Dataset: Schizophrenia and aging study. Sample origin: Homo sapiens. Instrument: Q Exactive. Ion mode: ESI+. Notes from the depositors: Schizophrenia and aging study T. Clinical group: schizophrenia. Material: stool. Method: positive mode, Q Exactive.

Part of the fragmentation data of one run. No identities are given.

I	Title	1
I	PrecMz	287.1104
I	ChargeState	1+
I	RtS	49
"Peak m/z","Relative"
"69.0338","4"
"72.0809","5"
"81.0335","7"
"84.0808","6"
"86.0964","8"
"90.9767","13"
"98.0602","4"
"100.0757","10"
"101.0597","8"
"111.0441","7"
"126.0549","6"
"127.0391","6"
"144.1020","9"
"145.1334","6"
"181.0495","14"
"184.0430","13"
"201.2034","5"
"208.8833","12"
"215.0938","8"
"220.9340","6"
"226.8933","5"
"229.1053","7"
"254.8890","5"
"264.8722","11"
"282.0287","6"
"287.1101","100"
$$$$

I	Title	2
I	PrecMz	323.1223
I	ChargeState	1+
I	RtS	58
"Peak m/z","Relative"
"70.0655","8"
"70.0968","5"
"72.0811","6"
"79.9715","5"
"82.9123","5"
"84.0809","12"
"85.0286","7"
"86.0965","6"
"111.0442","7"
"120.0810","9"
"130.0979","10"
"140.1170","6"
"153.9343","6"
"158.9704","6"
"164.0708","12"
"207.1131","6"
"238.8159","5"
"244.0969","11"
"255.2498","5"
"274.9172","6"
"303.7468","8"
"305.1499","8"
"306.0961","6"
"323.1214","100"
$$$$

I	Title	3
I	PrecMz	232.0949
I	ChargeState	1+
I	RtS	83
"Peak m/z","Relative"
"50.9292","4"
"54.0809","4"
"71.0956","4"
"74.0602","14"
"81.0335","6"
"86.0965","8"
"91.8887","9"
"115.1376","6"
"125.0965","6"
"133.0765","8"
"134.0969","7"
"186.1487","6"
"208.9554","9"
"214.0864","6"
"232.0965","100"
$$$$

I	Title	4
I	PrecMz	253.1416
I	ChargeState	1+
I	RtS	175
"Peak m/z","Relative"
"67.0547","4"
"69.0701","4"
"84.0808","4"
"87.0440","4"
"91.8885","5"
"95.0855","7"
"107.0855","4"
"109.0649","4"
"109.1013","7"
"111.0807","4"
"119.0854","4"
"121.1012","6"
"123.0807","6"
"124.0757","5"
"133.1013","4"
"135.0809","4"
"137.0964","4"
"157.1012","4"
"175.1123","3"
"207.1494","4"
"208.1333","7"
"210.1130","7"
"235.0603","6"
"235.1329","4"
"235.1690","5"
"237.1491","5"
"239.1024","5"
"253.1411","100"
$$$$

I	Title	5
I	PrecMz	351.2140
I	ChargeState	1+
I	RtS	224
"Peak m/z","Relative"
"67.0545","7"
"69.0701","6"
"81.0700","9"
"82.1165","4"
"84.0807","4"
"86.0965","4"
"90.9767","5"
"91.8880","6"
"93.0699","5"
"95.0856","5"
"97.0648","4"
"99.0440","4"
"105.0699","5"
"109.0648","5"
"109.1016","5"
"119.0857","5"
"121.1019","4"
"123.0806","7"
"124.0759","8"
"133.1014","5"
"137.0602","11"
"137.0968","5"
"151.1117","5"
"157.1011","6"
"251.9591","4"
"286.1252","4"
"329.1545","5"
"351.2140","100"
$$$$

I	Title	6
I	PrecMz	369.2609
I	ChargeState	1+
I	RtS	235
"Peak m/z","Relative"
"60.0448","6"
"67.0546","5"
"81.0700","10"
"83.0856","3"
"85.0288","4"
"91.8891","4"
"93.0698","5"
"93.9011","3"
"95.0855","4"
"97.0648","4"
"99.0512","3"
"107.0855","8"
"109.1014","3"
"119.0858","8"
"121.1012","3"
"123.0806","6"
"133.1012","5"
"145.9433","3"
"148.8888","4"
"157.1013","5"
"197.1325","4"
"226.8531","4"
"245.1050","4"
"273.0957","4"
"323.1452","4"
"334.4111","4"
"349.8813","4"
"369.2609","100"
$$$$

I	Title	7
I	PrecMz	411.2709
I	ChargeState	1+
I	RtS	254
"Peak m/z","Relative"
"55.0547","3"
"67.0546","5"
"71.0858","5"
"81.0700","5"
"83.0492","5"
"91.8881","8"
"95.0855","10"
"101.8571","4"
"104.9389","4"
"107.0860","4"
"109.1010","4"
"121.0649","5"
"121.1015","6"
"122.0832","4"
"123.0806","6"
"135.1172","5"
"151.1118","5"
"161.0964","5"
"183.1174","5"
"209.0786","5"
"220.1648","5"
"232.0760","11"
"261.7150","5"
"292.9685","4"
"301.1330","4"
"315.2320","8"
"351.2505","8"
"411.2713","100"
$$$$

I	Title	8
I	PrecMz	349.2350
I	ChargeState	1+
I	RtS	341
"Peak m/z","Relative"
"57.0704","8"
"67.0545","16"
"69.0703","9"
"69.8879","6"
"81.0699","12"
"83.0105","7"
"83.0856","7"
"85.1014","8"
"89.0597","22"
"90.9765","16"
"91.8889","9"
"95.0855","22"
"97.1012","12"
"102.8667","8"
"107.0702","8"
"107.0856","8"
"109.1014","11"
"111.1168","8"
"121.1014","8"
"123.0804","9"
"127.1060","7"
"179.1435","8"
"206.9461","7"
"236.8654","8"
"298.1690","6"
"349.2347","100"
$$$$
